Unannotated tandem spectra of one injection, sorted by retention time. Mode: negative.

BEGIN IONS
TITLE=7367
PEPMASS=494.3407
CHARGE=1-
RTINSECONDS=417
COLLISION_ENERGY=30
494.3470 6
437.2631 3
436.2626 100
435.2622 42
434.2635 3
297.2797 1
125.8732 2
116.9284 2
END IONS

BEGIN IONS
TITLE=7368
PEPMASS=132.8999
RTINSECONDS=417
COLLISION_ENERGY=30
132.9002 22
116.9204 4
115.9204 100
100.9334 23
END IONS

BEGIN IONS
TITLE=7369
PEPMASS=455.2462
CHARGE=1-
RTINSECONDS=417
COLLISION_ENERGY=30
409.2875 1
375.2199 2
227.2036 2
115.9203 1
101.9334 1
100.9334 100
END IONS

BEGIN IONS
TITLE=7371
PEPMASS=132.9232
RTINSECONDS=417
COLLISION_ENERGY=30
132.9231 41
116.9203 3
115.9204 100
100.9334 23
END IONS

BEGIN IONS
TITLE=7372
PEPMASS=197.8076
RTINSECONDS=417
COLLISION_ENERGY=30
197.8076 100
162.8388 70
160.8418 27
46.9736 1
END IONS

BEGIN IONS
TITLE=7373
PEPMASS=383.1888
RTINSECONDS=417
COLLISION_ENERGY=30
383.1879 100
365.1770 2
339.1981 14
337.3470 4
337.2267 7
336.2285 6
321.1884 4
116.9283 36
100.9333 11
99.9254 3
84.9386 8
81.0695 2
END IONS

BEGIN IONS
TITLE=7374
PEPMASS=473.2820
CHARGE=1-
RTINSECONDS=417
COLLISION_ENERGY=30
473.2842 100
405.2635 1
323.1995 1
311.1996 1
223.1078 1
97.9808 1
END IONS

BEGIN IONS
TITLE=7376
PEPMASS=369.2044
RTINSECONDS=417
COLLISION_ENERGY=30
323.3312 100
END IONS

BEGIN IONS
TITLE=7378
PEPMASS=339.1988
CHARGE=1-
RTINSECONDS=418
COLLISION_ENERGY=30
339.1979 100
316.9115 1
271.2283 1
163.1123 2
125.0320 1
66.9458 1
66.9412 1
END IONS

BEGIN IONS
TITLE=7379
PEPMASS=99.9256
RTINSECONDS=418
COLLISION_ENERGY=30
99.9256 100
83.9309 2
END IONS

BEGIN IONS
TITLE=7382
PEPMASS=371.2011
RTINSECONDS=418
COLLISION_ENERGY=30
324.3352 100
134.8945 20
100.9337 38
END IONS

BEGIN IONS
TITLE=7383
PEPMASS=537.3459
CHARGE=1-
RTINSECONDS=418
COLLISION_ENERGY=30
515.9113 7
466.2896 7
435.2613 100
434.2653 27
387.1997 8
351.2527 26
281.0518 16
217.0908 12
213.0956 24
129.1281 13
96.9605 8
80.9651 22
END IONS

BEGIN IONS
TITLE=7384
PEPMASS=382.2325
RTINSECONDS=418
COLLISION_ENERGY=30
357.9944 12
339.1933 12
336.2294 100
335.2273 16
116.9287 33
105.1370 11
END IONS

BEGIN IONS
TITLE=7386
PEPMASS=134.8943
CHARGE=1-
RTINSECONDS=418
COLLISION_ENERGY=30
134.8943 100
117.9179 1
END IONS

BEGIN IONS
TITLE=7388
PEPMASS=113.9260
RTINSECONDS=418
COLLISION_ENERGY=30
113.9260 100
97.9312 3
46.0015 1
44.9981 1
END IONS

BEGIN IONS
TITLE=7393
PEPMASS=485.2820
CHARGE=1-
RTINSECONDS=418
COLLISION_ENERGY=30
485.2816 100
333.0874 1
116.9280 1
63.9731 1
53.9212 4
END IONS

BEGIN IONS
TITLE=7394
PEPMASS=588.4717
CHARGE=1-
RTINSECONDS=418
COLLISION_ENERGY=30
588.4656 100
552.4945 4
536.9583 1
419.4836 1
336.2210 2
329.2886 1
175.0401 1
75.9425 1
END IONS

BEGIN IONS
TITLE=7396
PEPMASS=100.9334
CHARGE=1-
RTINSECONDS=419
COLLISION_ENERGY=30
100.9334 100
99.9255 1
END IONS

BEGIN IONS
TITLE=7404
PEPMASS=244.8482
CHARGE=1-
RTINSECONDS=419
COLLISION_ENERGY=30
201.8586 4
200.8584 100
180.9880 4
100.9256 4
99.9256 79
99.1045 3
END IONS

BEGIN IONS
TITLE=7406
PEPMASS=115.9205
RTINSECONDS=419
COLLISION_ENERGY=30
115.9204 100
99.9256 3
END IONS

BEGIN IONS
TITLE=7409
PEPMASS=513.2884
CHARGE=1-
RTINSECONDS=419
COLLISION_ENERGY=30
513.2905 100
491.1215 23
323.7166 23
309.7300 22
247.1511 21
190.9383 25
133.1529 22
END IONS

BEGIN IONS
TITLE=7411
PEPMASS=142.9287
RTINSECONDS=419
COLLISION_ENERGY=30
142.9283 2
113.9262 2
98.9389 100
END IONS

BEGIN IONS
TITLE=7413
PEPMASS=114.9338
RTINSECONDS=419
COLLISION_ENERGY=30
114.9339 100
99.9256 16
97.9314 2
71.0133 1
41.9985 1
END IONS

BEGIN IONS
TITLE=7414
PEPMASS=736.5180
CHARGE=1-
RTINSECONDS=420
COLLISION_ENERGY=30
736.5170 100
687.5463 1
200.8582 1
81.8371 4
END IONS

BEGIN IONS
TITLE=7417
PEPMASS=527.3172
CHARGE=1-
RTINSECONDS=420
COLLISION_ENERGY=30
527.3228 12
510.1359 3
434.2610 3
433.3379 5
433.2620 100
244.1059 2
199.9365 2
134.8945 4
100.9335 5
76.9526 5
END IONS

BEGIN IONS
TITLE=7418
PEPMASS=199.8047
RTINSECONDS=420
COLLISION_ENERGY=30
199.8046 100
164.8358 49
162.8387 43
128.0420 2
99.9258 16
END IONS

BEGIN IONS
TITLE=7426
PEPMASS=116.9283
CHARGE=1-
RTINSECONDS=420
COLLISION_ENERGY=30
116.9285 100
99.9257 2
END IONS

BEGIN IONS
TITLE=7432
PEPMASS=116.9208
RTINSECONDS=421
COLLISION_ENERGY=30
99.9256 100
END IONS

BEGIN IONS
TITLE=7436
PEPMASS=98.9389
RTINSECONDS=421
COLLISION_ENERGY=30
98.9389 100
97.9311 1
END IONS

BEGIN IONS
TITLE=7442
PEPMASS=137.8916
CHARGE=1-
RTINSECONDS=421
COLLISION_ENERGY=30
137.8914 100
93.0341 1
72.0472 1
41.9806 1
END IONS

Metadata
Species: Mus musculus
Acquired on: Thermo Orbitrap Exploris 120
Study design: Young mice were gavaged with sodium fluoride at low or high dose or with saline for 8 weeks to test how fluoride affects the intestinal barrier and gut microbiota. Ileal contents were profiled by untargeted metabolomics to link metabolite changes to barrier and cytoskeleton effects.
Time: 8 weeks
Material: ileal contents
Strain: C57BL/6J
Treatment: saline control (gavage)
Dose: 0 mg/kg
Extract: 80% methanol-water
Data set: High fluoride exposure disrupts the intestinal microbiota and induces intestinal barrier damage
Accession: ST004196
